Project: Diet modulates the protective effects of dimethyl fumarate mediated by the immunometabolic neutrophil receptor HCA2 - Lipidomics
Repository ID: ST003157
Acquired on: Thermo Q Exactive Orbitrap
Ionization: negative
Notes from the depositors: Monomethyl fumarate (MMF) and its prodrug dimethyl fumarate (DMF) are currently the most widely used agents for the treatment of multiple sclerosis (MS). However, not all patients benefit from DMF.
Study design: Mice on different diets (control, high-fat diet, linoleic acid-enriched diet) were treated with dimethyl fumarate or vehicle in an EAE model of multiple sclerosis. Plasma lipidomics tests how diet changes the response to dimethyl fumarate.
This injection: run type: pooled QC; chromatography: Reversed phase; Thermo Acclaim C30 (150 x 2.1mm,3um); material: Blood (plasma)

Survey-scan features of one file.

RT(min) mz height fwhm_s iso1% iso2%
15.99 1365.614 5.4e4 12 - -
15.99 997.627 4.8e4 16 - -
15.99 2260.240 4.6e4 8 - -
15.99 1201.585 4.4e4 12 - -
15.99 853.643 4.4e4 16 - -
15.99 2136.267 3.9e4 12 - -
15.99 1093.856 3.9e4 18 - -
15.99 1433.604 3.9e4 20 - -
15.99 2070.289 3.8e4 8 - -
16.03 866.630 2.3e5 14 55 -
16.03 1175.586 1.9e5 14 49 46
16.03 1267.618 1.8e5 16 65 -
16.03 728.561 1.4e5 10 42 -
16.03 1403.593 1.3e5 16 54 -
16.03 1593.540 1.1e5 20 63 34
16.03 822.686 1.1e5 10 62 -
16.03 744.557 1.1e5 12 40 -
16.03 930.655 1.0e5 16 54 -
16.03 1338.577 8.9e4 16 72 -
16.03 845.746 8.6e4 14 - -
16.03 936.675 8.5e4 16 - -
16.03 898.592 7.6e4 16 - -
16.03 1661.530 7.0e4 16 59 -
16.03 1093.664 6.7e4 12 - -
16.03 1043.624 6.5e4 14 55 -
16.03 1474.551 6.1e4 21 80 -
16.03 1179.599 5.6e4 16 - -
16.03 1325.577 5.3e4 18 - -
16.03 1297.627 5.3e4 16 74 -
16.03 962.727 5.2e4 10 - -
16.03 1229.639 5.2e4 14 98 -
16.03 1315.568 5.1e4 14 - -
16.03 1247.582 5.0e4 17 - -
16.03 1149.647 4.5e4 12 - -
16.03 1675.544 4.2e4 18 - -
16.03 708.617 4.0e4 20 - -
16.03 740.643 3.8e4 12 - -
16.03 1542.540 3.7e4 16 - -
16.07 682.637 3.1e5 9 52 -
16.07 728.644 2.7e5 18 48 -
16.07 1471.581 9.6e4 20 88 -
16.07 694.636 6.6e4 20 - -
16.07 541.464 5.9e4 21 - -
16.07 1332.549 4.7e4 16 - -
16.07 966.575 4.1e4 32 - -
16.10 668.622 1.3e5 13 39 -
16.10 920.676 1.2e5 25 63 -
16.10 718.614 8.0e4 9 - -
16.10 1180.797 4.0e4 9 - -
16.13 686.426 1.1e5 23 47 -
16.13 676.398 6.9e4 28 - -
16.13 648.367 6.5e4 48 - -
16.13 714.459 6.2e4 32 - -
16.13 714.627 5.6e4 9 51 -
16.13 858.638 5.4e4 11 - -
16.18 876.614 3.2e5 12 52 13
16.18 944.602 1.7e5 12 60 19
16.18 1012.589 1.3e5 10 70 -
16.18 1080.575 1.1e5 10 49 -
16.18 958.577 7.0e4 9 - -
16.18 1148.565 6.4e4 12 102 -
16.18 1284.538 5.3e4 13 - -
16.18 1216.551 5.2e4 7 - -
16.22 859.663 7.6e5 11 55 17
16.22 782.610 5.1e5 16 52 -
16.22 978.652 3.9e5 11 49 20
16.22 886.702 3.5e5 11 48 20
16.22 856.692 1.8e5 11 - -
16.22 1090.853 1.4e5 11 62 -
16.22 770.609 8.0e4 13 55 -
16.22 730.578 7.6e4 13 - -
16.22 695.598 7.4e4 12 - -
16.22 1114.628 6.7e4 11 71 -
16.22 986.574 6.2e4 11 - -
16.22 964.585 5.8e4 11 - -
16.22 924.614 5.5e4 11 - -
16.22 968.600 5.3e4 17 66 -
16.22 896.596 4.9e4 27 - -
16.22 926.617 4.8e4 10 - -
16.22 1104.574 3.8e4 14 76 -
16.25 942.690 3.7e5 12 52 17
16.25 678.607 2.9e5 10 39 16
16.25 864.675 2.5e5 12 54 48
16.25 824.582 1.8e5 12 48 -
16.25 632.601 1.7e5 11 55 -
16.25 693.549 1.5e5 10 41 -
16.25 924.674 1.3e5 14 - -
16.25 1046.640 1.2e5 11 62 -
16.25 1010.679 1.2e5 10 57 -
16.25 900.610 1.1e5 16 60 -
16.25 1056.745 9.7e4 10 69 -
16.25 892.569 8.8e4 12 60 -
16.25 960.561 7.7e4 14 50 -
16.25 918.586 7.2e4 14 - -
16.25 668.579 7.2e4 10 - -
16.25 996.825 6.5e4 27 - -
16.25 1028.547 6.0e4 10 - -
16.25 851.602 5.5e4 14 - -
16.25 992.663 5.4e4 11 - -
16.25 1036.586 5.3e4 17 64 -
16.25 1182.617 5.2e4 10 - -
16.25 634.616 4.6e4 11 - -
16.25 1096.535 4.5e4 10 - -
16.25 956.711 4.2e4 12 - -
16.25 1054.562 3.7e4 14 - -
16.30 756.595 7.4e5 12 47 -
16.30 602.915 2.2e5 30 - -
16.30 384.936 9.1e4 18 - -
16.30 378.155 8.6e4 13 - -
16.30 894.663 8.3e4 21 53 -
16.30 942.854 7.3e4 25 - -
16.30 466.940 7.2e4 29 - -
16.30 605.890 6.0e4 27 - -
16.30 1064.814 4.7e4 21 - -
16.30 592.887 4.6e4 23 - -
16.30 1164.522 4.1e4 10 - -
16.30 932.827 4.0e4 16 - -
16.34 588.900 5.1e5 29 11 -
16.34 520.912 4.0e5 32 9 -
16.34 656.888 3.7e5 28 11 -
16.34 724.876 2.9e5 28 13 -
16.34 922.695 2.9e5 23 57 -
16.34 792.864 2.0e5 28 14 -
16.34 670.904 1.7e5 28 - -
16.34 738.891 1.4e5 28 - -
16.34 820.649 1.3e5 23 45 -
16.34 860.851 1.3e5 28 - -
16.34 578.871 1.1e5 20 - -
16.34 806.879 1.1e5 28 - -
16.34 928.839 1.0e5 25 - -
16.34 646.859 1.0e5 25 - -
16.34 714.847 9.8e4 16 - -
16.34 510.883 9.3e4 16 - -
16.34 874.867 8.0e4 28 - -
16.34 1510.941 7.7e4 14 101 40
16.34 782.835 7.6e4 25 - -
16.34 664.628 7.1e4 16 - -
16.34 537.903 6.5e4 16 - -
16.34 990.682 5.8e4 23 58 -
16.34 673.879 5.7e4 18 - -
16.34 850.823 5.0e4 23 - -
16.34 1010.843 4.8e4 23 - -
16.34 630.888 4.8e4 28 - -
16.34 698.875 4.5e4 25 - -
16.34 660.875 4.4e4 18 - -
16.34 564.938 4.4e4 29 - -
16.34 632.927 4.4e4 29 - -
16.34 918.810 4.4e4 23 - -
16.34 616.931 4.3e4 29 - -
16.34 728.861 4.1e4 27 - -
16.34 796.851 4.0e4 29 - -
16.34 741.867 3.9e4 27 - -
16.34 700.913 3.9e4 30 - -
16.34 580.868 3.8e4 21 - -
16.34 311.202 3.6e4 31 - -
16.39 785.629 8.4e4 13 - -
16.39 852.613 4.3e4 21 - -
16.44 806.610 7.5e5 14 53 -
16.44 874.599 1.8e5 14 41 -
16.44 723.597 1.7e5 11 52 -
16.44 1018.746 1.5e5 11 56 66
16.44 942.587 8.9e4 14 - -
16.44 1010.574 7.7e4 11 - -
16.44 791.584 7.6e4 11 - -
16.44 972.739 6.9e4 11 59 -
16.48 732.594 2.0e5 14 54 -
16.48 678.643 9.1e4 13 - -
16.48 724.648 8.0e4 29 - -
16.48 848.665 7.5e4 18 - -
16.48 654.606 5.8e4 15 - -
16.48 1038.603 5.2e4 10 - -
16.48 1086.734 4.8e4 11 - -
16.48 1137.741 4.0e4 27 54 -
16.48 608.600 3.8e4 12 - -
16.48 1122.771 3.7e4 20 - -
16.52 826.597 4.9e5 15 55 -
16.52 791.539 4.4e5 10 54 17
16.52 736.648 3.7e5 12 51 17
16.52 781.510 3.3e5 10 44 38
16.52 885.709 3.0e5 18 - -
16.52 894.584 2.8e5 12 42 -
16.52 808.521 2.7e5 12 44 95
16.52 940.799 2.2e5 12 63 -
16.52 706.637 2.0e5 12 58 -
16.52 774.560 1.6e5 12 57 80
16.52 774.529 1.5e5 10 40 -
16.52 1163.754 1.2e5 18 75 27
16.52 729.545 9.8e4 12 - -
16.52 902.628 9.8e4 15 - -
16.52 953.698 8.4e4 15 59 -
16.52 728.540 8.0e4 10 - -
16.52 1008.660 7.1e4 12 - -
16.52 970.617 6.5e4 10 - -
16.52 786.635 6.5e4 16 - -
16.52 666.842 5.7e4 23 - -
16.52 887.715 5.6e4 12 - -
16.52 598.855 5.3e4 23 - -
16.52 1021.684 4.4e4 12 77 -
16.52 1186.739 4.1e4 16 - -
16.52 734.830 4.1e4 31 - -
